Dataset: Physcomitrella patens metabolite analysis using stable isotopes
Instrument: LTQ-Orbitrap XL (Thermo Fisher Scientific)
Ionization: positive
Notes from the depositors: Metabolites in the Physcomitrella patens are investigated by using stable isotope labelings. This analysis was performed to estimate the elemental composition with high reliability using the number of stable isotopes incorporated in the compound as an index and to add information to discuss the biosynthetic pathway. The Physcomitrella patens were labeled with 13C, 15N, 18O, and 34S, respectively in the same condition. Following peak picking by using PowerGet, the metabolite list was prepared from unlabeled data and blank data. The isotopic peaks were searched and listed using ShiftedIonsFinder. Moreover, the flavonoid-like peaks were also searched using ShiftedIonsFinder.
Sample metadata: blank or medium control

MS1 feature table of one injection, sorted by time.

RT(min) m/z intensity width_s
51.17 392.337 3.2e4 29
51.17 676.427 2.2e4 160
51.17 622.380 1.3e4 92
51.17 630.204 1.3e4 247
51.17 506.296 1.2e4 262
51.17 565.378 9.2e3 29
51.21 773.615 1.3e4 187
51.25 628.463 2.7e4 32
51.25 610.432 1.6e4 10
51.30 586.468 2.5e4 48
51.30 612.469 2.1e4 34
51.30 582.401 1.2e4 10
51.30 638.411 1.1e4 58
51.30 740.641 8.2e3 24
51.34 631.526 3.4e4 34
51.34 580.370 3.4e4 77
51.34 548.380 2.8e4 137
51.34 407.337 2.5e4 13
51.34 429.319 2.0e4 11
51.34 802.568 1.8e4 87
51.34 612.593 1.6e4 303
51.34 444.369 1.5e4 50
51.34 786.309 1.2e4 82
51.34 694.438 1.2e4 189
51.34 743.192 1.1e4 247
51.34 448.382 1.1e4 26
51.34 660.505 1.0e4 63
51.34 672.541 1.0e4 58
51.34 584.525 8.7e3 39
51.34 188.634 7.4e3 66
51.39 443.374 3.0e4 135
51.39 470.421 2.0e4 74
51.39 493.466 1.3e4 69
51.39 704.541 1.2e4 13
51.39 712.289 1.0e4 29
51.39 758.578 8.8e3 24
51.43 707.441 2.7e4 19
51.43 706.511 2.3e4 34
51.43 711.393 1.8e4 32
51.43 552.338 1.7e4 205
